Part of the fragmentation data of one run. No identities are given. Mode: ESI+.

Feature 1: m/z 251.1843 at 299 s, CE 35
58.9811 207
59.0488 999
84.0950 206
98.9836 596

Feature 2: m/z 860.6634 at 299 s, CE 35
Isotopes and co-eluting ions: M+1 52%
97.0339 384
98.1069 382
133.0851 999
139.0953 466
161.0601 492
215.2220 619
241.7308 630
244.2100 675
276.9152 586
301.1651 688
452.3176 579
494.7381 762
557.6699 640
560.8225 678
662.3750 755

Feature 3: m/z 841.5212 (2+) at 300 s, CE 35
137.9981 115
144.8732 113
163.6933 126
173.4562 999
173.4659 887
208.4044 149
227.5630 150
304.0796 151
396.9764 165
911.3770 183
947.0416 189
966.9297 189
1644.5592 175

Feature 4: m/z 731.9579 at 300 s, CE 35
89.0598 999
109.0569 143
133.0862 606
177.1124 314
484.5622 156
542.2240 198
635.4894 151

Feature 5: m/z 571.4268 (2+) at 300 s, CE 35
108.5360 70
109.9682 79
117.0904 108
117.1975 76
121.3893 114
124.1873 87
125.6834 85
126.1515 85
133.0855 999
133.6934 76
134.0885 117
142.1441 116
146.0937 117
147.1067 119
165.2096 103
168.2072 117
170.3190 118
173.2513 96
173.4551 453
173.4648 725
177.1117 371
197.9437 107
267.5948 151
283.1737 148
376.2514 126
534.2985 140
646.6921 175
677.0150 149

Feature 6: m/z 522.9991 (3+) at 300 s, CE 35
131.4533 135
132.5671 115
133.0853 999
134.0952 117
150.5561 134
151.9221 145
173.4561 751
173.4658 670
206.2943 159
221.1371 355
231.8175 172
260.3512 175
572.5834 191
787.8416 185
907.1079 225
1226.0039 216
1540.7356 198

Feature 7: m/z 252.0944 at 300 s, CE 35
57.3176 540
65.2842 485
67.6110 476
95.8455 429
98.7488 468
118.5194 493
131.4097 444
147.3291 535
147.3382 568
147.3494 632
147.3577 964
147.3686 886
147.3777 546
173.4591 999
178.9805 461
184.4904 501
196.7349 452
230.1367 404
252.0950 895

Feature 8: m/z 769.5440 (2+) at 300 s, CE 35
133.0848 350
149.7178 127
153.3179 133
162.8068 117
165.8382 125
173.4573 999
173.4666 360
177.1111 159
200.6120 134
211.6944 142
212.5779 142
232.8966 156
249.8114 150
281.5344 183
298.2750 159
301.5419 170
367.4428 160
392.8160 157
514.7526 184
549.2161 200
638.6362 195
838.9046 170
1081.9165 203
1384.4034 174
1426.0143 210

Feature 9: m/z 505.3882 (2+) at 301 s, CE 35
100.3693 76
107.0729 72
107.3068 74
107.3135 77
108.8698 79
111.1161 75
117.9122 93
123.7677 77
126.4930 85
131.5854 89
133.0852 811
143.1293 88
158.5135 99
159.4043 110
169.6468 95
173.4621 999
177.1109 360
196.2806 110
199.1242 116
213.5527 119
221.1373 242
229.0614 107
284.2154 112
285.7625 105
299.4189 135
306.0133 106
362.2223 242
488.3636 127
503.3041 147
547.3323 135
547.6890 115
567.4803 116
569.9149 121
574.3636 120
840.5559 148
956.1907 135

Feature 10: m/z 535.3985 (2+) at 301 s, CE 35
109.2849 203
109.8221 220
121.0301 211
133.0850 999
134.0887 301
134.3338 217
136.8596 212
147.3414 402
147.3508 494
147.3596 538
147.3688 471
152.3724 238
160.5741 250
172.0359 304
173.4599 731
177.1116 547
204.3107 271
221.1376 346
274.1961 403
277.5179 291
318.7924 360
332.5526 293
396.1431 315
463.5364 318
471.7963 387
587.0344 409

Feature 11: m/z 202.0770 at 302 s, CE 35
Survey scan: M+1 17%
67.9581 28
77.0115 29
81.9665 33
84.0875 44
102.0908 54
121.0172 36
180.9350 35
202.0769 999

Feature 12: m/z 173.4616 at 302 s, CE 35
55.3896 299
61.5060 302
64.7811 250
65.5639 351
65.7684 319
86.1575 281
93.8968 323
100.8528 280
104.0765 277
108.5439 277
111.6102 327
131.4248 293
150.5356 340
152.5669 358
167.7487 394
173.4617 999

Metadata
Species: Homo sapiens
Mass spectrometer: Obitrap ID-X Tribrid
Material: tibial bone
Method: HILIC, positive ESI, metabolomics
Time: 2-10 days (fresh, pre-placement)
Decomposition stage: Fresh
Clinical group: deceased body donor
Data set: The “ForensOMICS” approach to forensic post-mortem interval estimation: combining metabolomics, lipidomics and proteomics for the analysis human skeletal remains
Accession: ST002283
